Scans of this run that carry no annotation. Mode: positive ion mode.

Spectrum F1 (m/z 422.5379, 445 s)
131.0023 64
149.0122 100
167.0241 17
245.9303 16
375.2217 18

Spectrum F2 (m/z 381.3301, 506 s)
111.0396 7
129.0471 29
130.0486 4
145.0432 27
164.9884 5
347.2868 6
363.3198 18
364.3130 4
381.3325 100

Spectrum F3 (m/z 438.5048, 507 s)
85.1016 5
438.5056 100

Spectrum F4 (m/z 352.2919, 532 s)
86.0983 6
125.0001 15
184.0739 100
185.0776 5
264.2695 65
265.2725 12

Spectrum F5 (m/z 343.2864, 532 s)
124.9991 21
184.0732 100
185.0713 5
264.2686 67
265.2705 10

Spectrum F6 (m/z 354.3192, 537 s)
86.0975 5
125.0009 19
184.0739 100
185.0797 5
264.2700 74
265.2730 12

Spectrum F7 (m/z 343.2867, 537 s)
86.0994 5
125.0007 14
184.0742 100
185.0772 4
264.2701 55
265.2711 13

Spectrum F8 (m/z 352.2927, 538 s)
125.0014 14
184.0741 100
185.0767 7
264.2697 56
265.2718 12

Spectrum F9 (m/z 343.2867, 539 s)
86.0985 5
125.0000 18
184.0740 100
185.0752 8
264.2693 73
265.2726 12

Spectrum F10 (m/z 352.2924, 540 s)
86.0985 8
125.0010 18
184.0741 100
185.0778 5
264.2694 66
265.2723 15

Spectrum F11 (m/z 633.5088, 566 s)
155.1444 4
383.3185 5
384.3204 4
405.2931 7
411.3500 5
439.3787 11
440.3875 5
461.3631 6
462.3586 4
631.4965 4
633.5065 100

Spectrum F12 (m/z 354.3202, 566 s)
86.0978 5
124.9996 23
184.0744 100
185.0760 6
264.2692 61
265.2716 13

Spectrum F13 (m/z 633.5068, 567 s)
155.1462 5
183.1747 4
355.2792 8
383.3103 4
405.3026 8
411.3497 4
433.3353 5
439.3756 12
440.4055 4
461.3624 10
462.3676 4
467.4126 4
496.4388 4
633.5072 100

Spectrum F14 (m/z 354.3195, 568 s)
86.0970 8
124.9999 27
184.0739 100
185.0758 8
264.2674 63
265.2737 16

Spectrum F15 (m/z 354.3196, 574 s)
61.0160 5
82.0673 5
86.0992 9
125.0007 21
184.0734 100
185.0752 6
264.2702 46
265.2728 9

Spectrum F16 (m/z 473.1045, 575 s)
59.9946 5
116.0543 42
117.0551 5
172.1154 100
173.1207 13
286.0336 8
471.1078 28
473.1003 14

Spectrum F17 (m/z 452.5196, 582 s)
138.1261 10
139.1258 3
166.1200 5
184.1316 11
268.3012 6
270.3166 25
271.3177 4
408.4238 6
436.4174 4
452.5206 100

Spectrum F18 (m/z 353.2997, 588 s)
125.0002 15
184.0740 100
264.2703 16
265.2701 5

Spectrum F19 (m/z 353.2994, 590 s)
86.0961 6
125.0014 16
184.0751 100
185.0773 6
264.2708 16

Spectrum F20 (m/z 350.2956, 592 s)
125.0002 20
184.0733 100
185.0784 6
264.2693 31
265.2744 5

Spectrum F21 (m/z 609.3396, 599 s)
607.3378 4
609.3403 100

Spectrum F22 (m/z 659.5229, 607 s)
127.1104 4
155.1463 6
184.0738 12
355.2841 11
356.2862 4
377.2664 10
411.3480 4
465.3946 5
466.4058 3
493.4219 5
494.4362 4
515.4189 3
523.4725 4
659.5242 100

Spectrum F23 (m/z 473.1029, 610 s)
116.0534 49
118.0494 7
172.1159 100
173.1198 10
174.1171 5
286.0349 6
470.4338 5
471.1024 19
471.3718 7
473.1036 20

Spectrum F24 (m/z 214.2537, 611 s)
129.0481 11
214.2523 100

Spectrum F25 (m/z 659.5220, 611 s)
97.1032 4
184.0757 10
313.2742 19
314.2748 4
355.2858 14
377.2704 4
383.3128 4
437.3621 4
465.3955 5
487.3733 5
493.4283 4
494.4304 4
521.4594 4
659.5231 100

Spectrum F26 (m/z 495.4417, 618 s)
95.0873 25
183.1742 31
492.5148 100
493.5127 53
493.5527 40
495.4409 66

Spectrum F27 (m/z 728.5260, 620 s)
146.9826 10
184.0738 100
337.2741 19
338.2765 4
339.2878 5
523.4739 4
545.4547 6
589.5194 52
590.5250 17
669.4460 6
728.5204 9

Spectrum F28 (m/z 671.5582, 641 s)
109.1020 8
211.2047 12
239.2370 7
327.2559 16
355.2306 7
355.2828 100
356.2919 30
383.3151 61
384.3201 16
523.4694 59
524.4779 18
669.4180 7

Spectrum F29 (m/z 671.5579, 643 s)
109.1004 6
123.1159 7
211.2061 11
239.2338 6
327.2578 14
355.2858 100
356.2423 6
356.2889 32
357.2802 5
383.3161 60
384.3216 19
411.3517 12
523.4739 72
524.4760 20

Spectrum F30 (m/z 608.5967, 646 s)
224.2370 11
236.2385 100
237.2412 22
250.2554 23
251.2542 4
254.2486 19
264.2726 8
268.2650 8
590.5931 9
591.5933 5

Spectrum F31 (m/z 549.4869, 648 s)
95.0889 26
494.0079 49
549.4845 100

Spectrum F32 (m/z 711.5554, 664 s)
184.0744 32
185.0779 15
186.0796 8
337.2739 17
383.3174 3
407.3150 8
408.3218 4
409.3302 7
429.2985 4
431.3126 3
601.5143 5
623.4957 3
708.5441 5
711.5520 100

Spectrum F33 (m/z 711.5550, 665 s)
184.0737 40
185.0766 13
186.0797 7
337.2731 13
407.3152 11
408.3192 6
409.3345 13
411.3476 4
429.3017 7
431.3164 5
575.5030 6
601.5220 7
708.5340 4
711.5533 100

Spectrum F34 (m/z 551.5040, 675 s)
115.9661 13
123.1178 21
137.1306 17
239.2385 17
256.2707 17
284.2962 17
551.5059 100

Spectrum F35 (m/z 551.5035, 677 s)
133.9743 21
551.5042 100

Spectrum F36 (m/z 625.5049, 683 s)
477.9887 5
540.0065 11
558.0146 4
622.0289 100
623.0323 25

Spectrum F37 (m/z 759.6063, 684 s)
184.0745 94
185.0767 6
321.2404 15
322.2448 6
531.4045 8
615.5377 4
757.5182 6
757.5995 12
759.6105 100

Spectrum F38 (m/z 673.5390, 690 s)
369.2997 17
370.3007 3
383.3226 3
391.2827 4
397.3409 4
409.3354 3
431.3217 3
537.4821 3
563.5099 7
564.5059 3
585.4891 4
586.4874 3
670.6185 4
673.5370 100

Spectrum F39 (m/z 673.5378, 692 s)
341.3115 3
369.2999 14
370.3049 3
391.2888 5
409.3300 6
431.3162 3
437.3593 2
563.5010 9
564.5032 4
585.4829 7
673.5373 100

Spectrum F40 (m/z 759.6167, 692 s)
184.0740 57
293.2088 3
321.2436 10
439.3752 4
475.3387 5
503.3698 3
643.5256 4
756.4572 3
757.5985 17
759.6108 100

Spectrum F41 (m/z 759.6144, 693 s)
184.0750 52
293.2094 4
321.2404 12
393.2968 2
439.3745 4
465.3906 3
475.3429 4
503.3671 2
577.5242 3
603.5401 3
643.5325 5
757.4424 2
757.5977 13
759.6118 100

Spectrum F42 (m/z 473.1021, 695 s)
115.9666 8
116.0530 54
172.1161 100
173.1184 6
174.1122 7
286.0316 8
470.5451 5
471.1033 30
471.3277 4
471.3721 10
473.1061 14

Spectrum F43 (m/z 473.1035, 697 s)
115.9645 5
116.0533 52
117.0556 5
117.9608 4
128.1410 5
172.1158 100
173.1183 14
286.0412 6
471.1066 28
471.3270 4
471.3718 14
473.1021 22

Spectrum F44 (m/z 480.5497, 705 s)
478.5213 4
480.5486 100

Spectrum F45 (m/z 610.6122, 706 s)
109.1006 4
238.2534 23
239.2558 6
256.2633 60
257.2660 8
274.2765 10
354.3731 24
355.3778 11
574.5970 7
592.6050 100
593.6072 45
594.6072 8
610.6127 9

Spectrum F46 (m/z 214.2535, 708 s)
129.0480 10
214.2548 100

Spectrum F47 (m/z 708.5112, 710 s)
184.0737 100
185.0772 6
439.1983 5
495.2659 17
551.3291 16
552.3291 5
607.3926 20
608.3946 6
644.5976 5
663.4550 13
664.4666 7
706.5300 7

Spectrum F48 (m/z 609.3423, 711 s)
115.9691 4
238.2554 8
256.2648 15
257.2656 5
274.2769 4
354.3728 7
592.6012 30
593.6078 12
607.3238 7
609.3403 100

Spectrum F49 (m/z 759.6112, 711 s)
101.0704 4
184.0739 51
293.2113 3
321.2415 13
322.2466 3
439.3819 4
503.3730 3
504.3768 3
587.4691 5
589.5196 3
615.4984 3
699.5563 4
757.5942 17
759.6116 100

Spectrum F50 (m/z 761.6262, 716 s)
120.9663 20
164.0081 50
184.0745 52
265.2522 8
321.2386 8
441.2392 11
603.5351 35
604.5412 8
625.5179 49
626.5220 7
723.5001 24
758.5610 7
759.6089 67
761.6276 100

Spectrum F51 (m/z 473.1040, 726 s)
115.9650 10
116.0540 44
117.0579 7
117.9602 5
128.1431 8
172.1157 100
173.1186 8
174.1101 7
286.0308 5
288.0355 5
470.5465 4
471.1084 20
471.3590 11
473.1005 13

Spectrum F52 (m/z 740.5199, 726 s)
120.9672 4
164.0080 16
265.2543 7
308.2932 5
339.2912 5
577.5172 10
599.5052 9
600.5042 4
603.5349 100
604.5395 24
697.4800 8
740.5198 11

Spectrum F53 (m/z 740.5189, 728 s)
164.0090 14
265.2529 7
308.2962 5
339.2900 5
577.5187 7
599.5021 10
600.5092 5
603.5338 100
604.5392 23
697.4834 7
698.4802 4
740.5243 10

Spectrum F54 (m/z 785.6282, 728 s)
184.0729 10
319.2250 18
320.2266 7
441.2388 5
467.4127 9
529.3857 10
613.4799 4
615.4929 4
782.5170 5
785.6261 100

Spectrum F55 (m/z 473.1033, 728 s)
116.0537 58
128.1415 6
172.1162 100
173.1181 14
200.2358 4
286.0359 8
471.1031 26
471.3589 6
473.1003 13

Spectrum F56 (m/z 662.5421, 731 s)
383.3180 25
384.3161 5
405.3018 11
411.3439 15
433.3276 10
439.3793 18
461.3589 6
467.4156 15
468.4162 7
489.3926 11
495.4395 10
496.4474 6
517.4271 7
662.5413 100

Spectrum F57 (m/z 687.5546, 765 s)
383.3200 9
405.2993 4
409.3376 9
431.3154 4
577.5222 10
578.5253 6
599.4940 5
687.5566 100

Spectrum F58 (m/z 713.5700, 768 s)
409.3313 21
410.3282 4
411.3430 3
431.3113 8
577.5182 10
603.5249 7
625.5186 4
711.4958 3
713.5684 100

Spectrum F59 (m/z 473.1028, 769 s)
116.0528 40
117.0587 7
128.1442 7
172.1158 100
173.1173 15
174.1141 7
286.0368 12
471.1017 22
471.3730 18
473.1058 17

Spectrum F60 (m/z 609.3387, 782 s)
607.3257 7
609.3386 100

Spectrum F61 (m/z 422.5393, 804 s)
58.9649 8
131.0036 63
149.0127 100
150.0230 11
167.0252 34
297.9933 9
355.1943 12
375.2162 9

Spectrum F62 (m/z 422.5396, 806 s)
98.9785 12
131.0026 83
149.0136 100
150.0233 10
153.0106 8
167.0253 52
185.0311 9
297.9879 9
356.1982 11
375.2251 14
377.0248 10
393.9719 14
413.9728 9
415.9760 9

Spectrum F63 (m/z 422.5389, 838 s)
131.0028 95
149.0150 100
167.0210 16
241.8752 15

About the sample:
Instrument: maXis
This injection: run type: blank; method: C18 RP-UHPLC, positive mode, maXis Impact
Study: GFOP - Food - Plate8 normalLQ
Tags: Global FoodOmics, GFOP, food, beverage, liquid, metabolome
